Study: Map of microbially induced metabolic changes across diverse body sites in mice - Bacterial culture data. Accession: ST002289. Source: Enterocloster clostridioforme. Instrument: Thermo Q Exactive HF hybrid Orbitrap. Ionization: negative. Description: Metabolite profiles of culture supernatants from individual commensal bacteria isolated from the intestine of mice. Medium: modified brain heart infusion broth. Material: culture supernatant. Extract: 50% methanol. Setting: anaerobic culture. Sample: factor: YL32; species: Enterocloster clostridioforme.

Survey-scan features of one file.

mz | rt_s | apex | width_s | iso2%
281.138 | 65 | 1.5e4 | 13 | -
174.956 | 65 | 1.1e4 | 14 | -
94.004 | 66 | 6.6e4 | 10 | -
142.087 | 66 | 4.1e4 | 12 | -
112.016 | 66 | 3.8e4 | 6 | -
83.025 | 66 | 1.9e4 | 4 | -
189.040 | 66 | 1.3e4 | 18 | -
115.897 | 67 | 2.2e4 | 5 | -
186.113 | 67 | 1.9e4 | 15 | -
144.890 | 67 | 1.2e4 | 9 | -
290.175 | 67 | 1.3e4 | 11 | -
90.009 | 68 | 6.0e4 | 5 | -
237.076 | 68 | 4.3e4 | 10 | -
428.184 | 68 | 3.1e4 | 13 | -
100.953 | 68 | 1.6e4 | 3 | -
151.947 | 69 | 1.8e4 | 16 | -
83.025 | 70 | 3.3e4 | 4 | -
87.045 | 70 | 2.1e4 | 14 | -
179.055 | 70 | 2.0e4 | 9 | -
102.985 | 70 | 3.8e4 | 5 | -
131.034 | 71 | 6.3e4 | 11 | -
161.045 | 71 | 3.3e4 | 14 | -
100.926 | 71 | 2.3e4 | 11 | -
257.077 | 71 | 1.6e4 | 14 | -
228.123 | 71 | 9.9e3 | 7 | -
207.050 | 72 | 2.3e4 | 16 | -
143.034 | 73 | 2.0e4 | 8 | -
115.944 | 73 | 1.7e4 | 26 | -
209.044 | 73 | 1.1e4 | 8 | -
100.926 | 74 | 1.6e4 | 4 | -
269.044 | 75 | 2.6e4 | 7 | -
255.790 | 75 | 1.0e4 | 25 | -
83.025 | 76 | 5.2e4 | 33 | -
262.143 | 76 | 3.0e4 | 9 | -
239.091 | 76 | 1.0e4 | 14 | -
144.996 | 77 | 1.2e4 | 7 | -
245.848 | 77 | 1.2e4 | 40 | -
310.840 | 78 | 2.0e4 | 36 | -
325.164 | 78 | 1.5e4 | 9 | -
111.008 | 78 | 1.3e4 | 5 | -
314.833 | 78 | 1.2e4 | 31 | -
244.920 | 78 | 1.2e4 | 8 | -
212.038 | 79 | 1.7e4 | 7 | -
100.926 | 79 | 1.7e4 | 4 | -
93.009 | 79 | 1.0e4 | 7 | -
186.022 | 80 | 6.1e4 | 7 | 4
142.032 | 80 | 5.6e4 | 7 | 4
108.045 | 80 | 1.2e4 | 7 | -
198.863 | 81 | 1.7e4 | 73 | -
111.045 | 81 | 1.6e4 | 8 | -
100.926 | 82 | 1.8e4 | 3 | -
169.050 | 82 | 1.1e4 | 7 | -
328.808 | 83 | 5.1e4 | 38 | -
173.925 | 83 | 5.1e4 | 36 | -
141.019 | 83 | 1.1e4 | 28 | -
163.897 | 83 | 1.5e4 | 24 | -
129.055 | 83 | 1.3e4 | 12 | -
212.092 | 84 | 1.2e4 | 14 | -
125.060 | 85 | 1.2e4 | 9 | -
344.123 | 86 | 2.8e4 | 10 | -
127.039 | 86 | 1.6e4 | 8 | -
84.009 | 86 | 3.8e4 | 9 | -
218.085 | 86 | 2.0e4 | 9 | -
241.028 | 86 | 1.1e4 | 7 | -
158.045 | 87 | 4.9e4 | 8 | -
146.927 | 87 | 2.0e4 | 10 | -
114.056 | 88 | 2.6e4 | 7 | -
184.006 | 88 | 1.2e4 | 5 | -
212.936 | 89 | 1.5e4 | 32 | -
105.989 | 91 | 6.7e4 | 23 | -
244.847 | 91 | 5.1e4 | 68 | -
154.050 | 91 | 4.6e4 | 11 | -
234.112 | 91 | 4.1e4 | 10 | -
306.093 | 91 | 3.5e4 | 25 | -
259.107 | 91 | 3.5e4 | 15 | -
333.109 | 91 | 3.4e4 | 30 | -
218.048 | 91 | 3.3e4 | 8 | -
238.107 | 91 | 2.3e4 | 15 | -
100.926 | 91 | 1.9e4 | 11 | -
305.113 | 91 | 1.5e4 | 13 | -
221.044 | 91 | 1.4e4 | 11 | -
253.049 | 92 | 6.3e4 | 7 | -
130.050 | 92 | 1.3e4 | 20 | -
335.106 | 92 | 1.1e4 | 30 | -
202.856 | 92 | 1.0e4 | 41 | -
241.107 | 92 | 1.9e4 | 20 | -
93.009 | 92 | 1.8e4 | 8 | -
382.149 | 93 | 2.2e4 | 30 | -
382.197 | 93 | 1.3e4 | 16 | -
166.053 | 95 | 2.6e4 | 44 | -
234.076 | 96 | 3.4e4 | 11 | -
100.926 | 96 | 2.0e4 | 8 | -
257.113 | 96 | 1.6e4 | 13 | -
146.927 | 97 | 1.7e4 | 12 | -
237.978 | 98 | 3.5e4 | 5 | -
204.033 | 98 | 1.1e4 | 9 | -
184.097 | 99 | 1.9e4 | 8 | -
468.131 | 99 | 1.9e4 | 6 | -
269.916 | 99 | 1.4e4 | 5 | -
131.034 | 100 | 9.3e4 | 16 | -
130.087 | 100 | 4.6e4 | 11 | -
93.009 | 100 | 2.7e4 | 11 | -
115.897 | 100 | 1.8e4 | 13 | -
257.149 | 100 | 1.5e4 | 16 | -
272.022 | 100 | 1.4e4 | 11 | -
100.926 | 100 | 1.4e4 | 3 | -
144.955 | 100 | 1.0e4 | 40 | -
240.084 | 101 | 2.0e4 | 11 | -
470.237 | 101 | 1.2e4 | 11 | -
172.007 | 102 | 3.6e4 | 6 | -
271.931 | 102 | 1.3e4 | 7 | -
172.061 | 102 | 1.0e4 | 16 | -
184.061 | 103 | 4.9e4 | 8 | -
220.035 | 103 | 3.0e4 | 7 | -
202.107 | 104 | 2.4e4 | 11 | -
146.927 | 104 | 1.7e4 | 7 | -
100.926 | 106 | 1.4e4 | 4 | -
98.024 | 108 | 3.3e4 | 11 | -
116.995 | 108 | 2.4e4 | 6 | -
99.008 | 108 | 9.3e4 | 14 | -
201.087 | 109 | 9.9e3 | 11 | -
116.995 | 110 | 2.5e4 | 7 | -
146.927 | 110 | 1.8e4 | 20 | -
117.043 | 111 | 2.4e4 | 9 | -
227.012 | 111 | 1.1e4 | 8 | -
155.865 | 111 | 4.6e4 | 27 | -
185.006 | 111 | 3.8e4 | 14 | -
235.917 | 111 | 3.6e4 | 13 | -
199.941 | 111 | 3.4e4 | 14 | -
281.123 | 111 | 2.7e4 | 23 | -
279.856 | 111 | 2.0e4 | 12 | -
277.859 | 111 | 1.9e4 | 14 | -
115.897 | 111 | 1.7e4 | 14 | -
153.868 | 112 | 7.4e4 | 26 | -
257.027 | 112 | 7.0e4 | 12 | -
134.865 | 112 | 3.0e4 | 24 | -
284.931 | 112 | 2.8e4 | 15 | -
215.037 | 112 | 2.2e4 | 29 | -
217.944 | 112 | 1.7e4 | 13 | -
273.000 | 112 | 1.3e4 | 11 | -
174.977 | 112 | 1.1e4 | 14 | -
139.001 | 113 | 3.9e4 | 16 | -
224.017 | 113 | 1.2e4 | 15 | -
237.914 | 113 | 1.1e4 | 12 | -
144.030 | 114 | 9.9e3 | 7 | -
226.071 | 114 | 9.4e4 | 7 | -
133.050 | 114 | 4.8e4 | 14 | -
527.249 | 117 | 2.8e4 | 20 | -
116.035 | 120 | 2.5e4 | 9 | -
177.040 | 120 | 1.2e4 | 12 | -
144.066 | 120 | 9.3e4 | 14 | -
83.025 | 120 | 5.4e4 | 24 | 5
75.008 | 120 | 3.8e4 | 10 | -
209.066 | 121 | 1.6e4 | 52 | -
251.947 | 123 | 1.5e4 | 15 | -
251.920 | 123 | 1.2e4 | 17 | -
297.732 | 123 | 1.1e4 | 13 | 44
212.936 | 123 | 1.7e4 | 13 | -
253.793 | 123 | 1.6e4 | 17 | -
246.846 | 123 | 9.9e3 | 24 | -
244.849 | 124 | 1.1e4 | 14 | -
255.790 | 124 | 1.0e4 | 16 | -
90.009 | 125 | 3.1e4 | 15 | -
202.907 | 125 | 2.6e4 | 23 | -
84.990 | 126 | 1.5e4 | 16 | -
100.926 | 126 | 1.8e4 | 27 | -
187.071 | 127 | 1.3e4 | 8 | -
212.055 | 129 | 3.9e4 | 5 | -
230.102 | 129 | 2.2e4 | 12 | -
211.071 | 129 | 1.4e4 | 14 | -
83.025 | 130 | 5.4e4 | 3 | -
227.103 | 130 | 4.6e4 | 14 | -
100.914 | 130 | 1.9e4 | 21 | -
309.105 | 130 | 1.7e4 | 25 | -
146.927 | 130 | 1.6e4 | 6 | -
144.045 | 132 | 1.1e4 | 9 | -
190.050 | 133 | 2.7e4 | 9 | -
83.025 | 133 | 5.5e4 | 6 | -
100.926 | 133 | 1.0e4 | 4 | -
357.165 | 135 | 1.2e4 | 20 | -
293.074 | 136 | 3.6e4 | 22 | -
169.834 | 136 | 1.9e4 | 24 | -
452.213 | 136 | 1.8e4 | 15 | -
146.927 | 136 | 1.6e4 | 5 | -
225.149 | 136 | 1.2e4 | 17 | -
275.102 | 136 | 1.1e4 | 20 | -
169.833 | 137 | 4.7e4 | 20 | -
101.024 | 137 | 3.1e4 | 18 | -
100.914 | 137 | 1.9e4 | 19 | -
261.063 | 137 | 1.0e4 | 18 | -
225.024 | 137 | 9.8e3 | 15 | -
325.012 | 138 | 3.2e4 | 13 | -
239.076 | 138 | 2.6e4 | 14 | -
121.039 | 138 | 1.9e4 | 17 | -
332.085 | 138 | 1.5e4 | 21 | -
187.021 | 139 | 5.9e4 | 29 | -
452.185 | 139 | 1.6e4 | 12 | -
219.959 | 139 | 1.1e4 | 14 | -
367.110 | 139 | 2.0e4 | 16 | -
489.194 | 139 | 1.6e4 | 15 | -
473.163 | 139 | 1.4e4 | 14 | -
171.831 | 140 | 2.0e4 | 17 | -
171.040 | 140 | 1.4e4 | 16 | -
119.010 | 140 | 1.4e4 | 10 | -
227.094 | 140 | 1.2e4 | 18 | -
115.897 | 141 | 1.6e4 | 17 | -
226.084 | 141 | 1.6e4 | 18 | -
171.830 | 141 | 1.4e4 | 24 | -
181.097 | 142 | 1.3e4 | 15 | -
451.181 | 142 | 7.6e4 | 13 | -
467.212 | 142 | 7.0e4 | 14 | -
167.836 | 142 | 5.0e4 | 24 | -
345.129 | 142 | 4.3e4 | 14 | -
361.160 | 142 | 3.0e4 | 14 | -
141.019 | 142 | 2.2e4 | 8 | -
483.244 | 142 | 2.1e4 | 14 | -
326.134 | 142 | 2.0e4 | 24 | -
227.091 | 142 | 1.8e4 | 17 | -
119.058 | 142 | 1.6e4 | 15 | -
310.103 | 142 | 1.5e4 | 19 | -
146.927 | 142 | 1.4e4 | 6 | -
341.043 | 142 | 1.3e4 | 16 | -
201.956 | 143 | 2.8e4 | 33 | -
259.074 | 143 | 2.3e4 | 19 | -
261.058 | 143 | 2.2e4 | 18 | -
121.029 | 143 | 1.2e4 | 16 | -
301.139 | 143 | 1.1e4 | 27 | -
100.914 | 144 | 1.8e4 | 41 | -
286.946 | 144 | 9.8e3 | 27 | -
90.009 | 145 | 3.2e4 | 23 | -
204.050 | 145 | 1.7e4 | 23 | -
100.926 | 147 | 1.7e4 | 3 | -
83.025 | 148 | 6.2e4 | 16 | -
100.926 | 148 | 1.5e4 | 13 | -
343.149 | 149 | 6.4e4 | 15 | -
129.019 | 152 | 1.3e4 | 6 | -
206.081 | 154 | 8.5e4 | 13 | -
100.926 | 155 | 1.6e4 | 14 | -
202.107 | 155 | 6.8e4 | 14 | -
146.927 | 155 | 1.6e4 | 11 | -
298.941 | 157 | 9.2e4 | 51 | -
117.019 | 158 | 2.6e4 | 5 | -
191.057 | 158 | 1.3e4 | 4 | -
83.025 | 160 | 5.9e4 | 9 | -
88.040 | 160 | 5.9e4 | 13 | -
146.927 | 160 | 1.6e4 | 8 | -
155.939 | 161 | 1.1e4 | 91 | -
295.090 | 161 | 1.0e4 | 17 | -
100.926 | 164 | 1.7e4 | 24 | -
229.118 | 164 | 1.3e4 | 22 | -
260.103 | 166 | 1.8e4 | 27 | -
248.076 | 166 | 1.0e4 | 26 | -
83.025 | 168 | 6.2e4 | 8 | -
385.091 | 168 | 2.4e4 | 13 | -
236.092 | 168 | 1.4e4 | 14 | -
271.038 | 168 | 1.0e4 | 14 | -
198.022 | 169 | 9.9e3 | 3 | -
146.927 | 170 | 1.3e4 | 4 | -
221.949 | 173 | 3.1e4 | 16 | -
198.022 | 173 | 2.9e4 | 7 | -
244.027 | 173 | 1.8e4 | 5 | -
176.038 | 174 | 8.2e4 | 14 | 6
83.025 | 174 | 6.0e4 | 11 | -
313.048 | 174 | 2.0e4 | 13 | -
190.011 | 174 | 2.0e4 | 15 | -
96.960 | 174 | 1.1e4 | 55 | -
155.865 | 175 | 3.0e4 | 27 | -
161.045 | 175 | 2.8e4 | 19 | -
216.087 | 175 | 1.3e4 | 14 | -
155.873 | 176 | 3.4e4 | 24 | -
224.802 | 176 | 3.4e4 | 26 | -
184.043 | 176 | 1.5e4 | 12 | -
157.871 | 176 | 1.3e4 | 14 | -
226.801 | 176 | 1.2e4 | 22 | -
253.793 | 176 | 1.2e4 | 36 | -
247.808 | 177 | 1.6e4 | 24 | -
116.035 | 178 | 4.5e4 | 17 | -
153.868 | 178 | 4.4e4 | 29 | -
295.128 | 178 | 1.3e4 | 16 | -
344.090 | 178 | 1.0e4 | 19 | -
240.134 | 180 | 1.5e4 | 26 | -
188.092 | 180 | 2.8e4 | 22 | -
157.872 | 180 | 1.1e4 | 12 | -
85.999 | 181 | 1.4e4 | 29 | -
244.075 | 182 | 5.3e4 | 22 | -
176.874 | 182 | 1.0e4 | 27 | -
212.055 | 182 | 9.8e3 | 18 | -
188.055 | 183 | 4.2e4 | 19 | -
84.990 | 183 | 2.0e4 | 35 | -
105.989 | 183 | 8.1e4 | 60 | -
100.914 | 183 | 1.6e4 | 19 | -
182.045 | 184 | 1.7e4 | 16 | -
146.927 | 184 | 1.2e4 | 5 | -
251.947 | 186 | 2.7e4 | 33 | -
231.043 | 186 | 2.1e4 | 14 | -
117.055 | 186 | 3.3e4 | 26 | -
202.907 | 186 | 3.2e4 | 40 | -
225.913 | 188 | 1.0e4 | 30 | -
212.936 | 189 | 1.5e4 | 53 | -
146.927 | 189 | 1.2e4 | 3 | -
138.019 | 191 | 3.1e4 | 8 | -
100.926 | 191 | 2.1e4 | 4 | -
455.213 | 192 | 1.2e4 | 8 | -
312.119 | 192 | 6.0e4 | 8 | -
334.100 | 192 | 3.1e4 | 8 | -
100.926 | 192 | 2.7e4 | 5 | -
183.113 | 192 | 1.5e4 | 9 | -
249.084 | 192 | 1.3e4 | 8 | -
143.034 | 192 | 9.9e3 | 12 | -
184.934 | 193 | 9.1e4 | 7 | -
295.090 | 193 | 4.5e4 | 7 | -
169.025 | 193 | 4.0e4 | 5 | -
137.024 | 193 | 2.6e4 | 5 | -
146.923 | 193 | 1.9e4 | 5 | -
192.928 | 193 | 1.8e4 | 5 | -
199.058 | 193 | 9.8e3 | 9 | -
124.001 | 194 | 7.3e4 | 5 | -
181.939 | 194 | 3.8e4 | 7 | -
132.900 | 194 | 2.5e4 | 11 | -
191.006 | 194 | 2.4e4 | 5 | -
136.051 | 194 | 1.7e4 | 8 | -
151.996 | 194 | 1.4e4 | 7 | -
140.944 | 194 | 1.3e4 | 10 | -
133.014 | 194 | 1.3e4 | 14 | -
109.040 | 194 | 1.1e4 | 8 | -
140.952 | 194 | 1.0e4 | 8 | -
135.894 | 195 | 5.6e4 | 34 | 28
165.055 | 195 | 5.6e4 | 29 | -
111.019 | 195 | 4.5e4 | 15 | -
110.035 | 195 | 4.3e4 | 7 | -
251.920 | 195 | 3.1e4 | 12 | -
74.962 | 195 | 1.8e4 | 5 | -
109.933 | 195 | 1.3e4 | 37 | -
115.897 | 195 | 2.4e4 | 7 | -
280.079 | 195 | 1.3e4 | 8 | -
191.019 | 195 | 1.0e4 | 7 | -
244.847 | 196 | 7.5e4 | 12 | -
201.858 | 196 | 5.9e4 | 11 | -
236.816 | 196 | 4.9e4 | 9 | -
214.107 | 196 | 4.6e4 | 8 | -
100.914 | 196 | 3.7e4 | 5 | -
117.019 | 196 | 3.2e4 | 40 | -
297.732 | 196 | 3.2e4 | 5 | -
102.937 | 196 | 3.2e4 | 15 | -
194.905 | 196 | 3.1e4 | 20 | -
295.735 | 196 | 2.6e4 | 4 | -
198.863 | 196 | 2.4e4 | 12 | -
187.021 | 196 | 2.1e4 | 15 | -
245.847 | 196 | 2.1e4 | 6 | -
144.890 | 196 | 1.6e4 | 20 | -
232.824 | 196 | 1.6e4 | 8 | -
199.850 | 196 | 1.5e4 | 15 | -
128.928 | 196 | 1.4e4 | 15 | -
310.840 | 196 | 1.4e4 | 12 | -
129.936 | 196 | 1.3e4 | 23 | -
255.790 | 196 | 1.3e4 | 4 | -
187.097 | 196 | 1.0e4 | 12 | -
173.925 | 197 | 3.9e4 | 29 | -
235.819 | 197 | 3.3e4 | 9 | -
500.782 | 197 | 1.6e4 | 14 | -
253.793 | 197 | 1.6e4 | 6 | -
299.729 | 197 | 1.5e4 | 5 | -
202.856 | 197 | 1.4e4 | 11 | -
543.779 | 197 | 1.3e4 | 12 | -
146.927 | 198 | 2.4e4 | 8 | -
182.988 | 198 | 2.3e4 | 5 | -
202.881 | 198 | 1.1e4 | 11 | -
100.952 | 199 | 3.3e4 | 5 | -
115.943 | 199 | 2.3e4 | 5 | -
115.897 | 199 | 1.7e4 | 7 | -
144.955 | 199 | 1.4e4 | 23 | -
100.926 | 200 | 1.9e4 | 4 | -
451.181 | 200 | 1.4e4 | 8 | -
100.952 | 200 | 3.1e4 | 6 | -
230.102 | 200 | 3.0e4 | 8 | -
310.103 | 200 | 2.8e4 | 11 | -
182.006 | 200 | 2.7e4 | 6 | -
343.138 | 200 | 1.4e4 | 12 | -
118.926 | 200 | 1.2e4 | 9 | -
340.113 | 200 | 1.1e4 | 6 | -
83.025 | 201 | 4.8e4 | 4 | -
293.074 | 201 | 4.5e4 | 11 | -
309.108 | 201 | 3.9e4 | 12 | 13
263.102 | 201 | 3.2e4 | 11 | -
261.063 | 201 | 2.5e4 | 10 | 41
250.107 | 201 | 1.8e4 | 10 | -
332.085 | 201 | 1.5e4 | 10 | -
144.955 | 201 | 1.4e4 | 15 | -
437.166 | 201 | 1.2e4 | 7 | -
144.891 | 201 | 1.2e4 | 7 | -
248.843 | 201 | 1.1e4 | 32 | -
491.249 | 201 | 1.0e4 | 12 | -
136.862 | 201 | 1.0e4 | 18 | -
378.983 | 201 | 1.0e4 | 8 | -
279.058 | 202 | 3.9e4 | 9 | -
100.914 | 202 | 3.3e4 | 11 | -
219.076 | 202 | 1.7e4 | 10 | -
167.082 | 202 | 1.1e4 | 11 | -
229.118 | 202 | 1.0e4 | 14 | -
218.102 | 203 | 6.1e4 | 25 | -
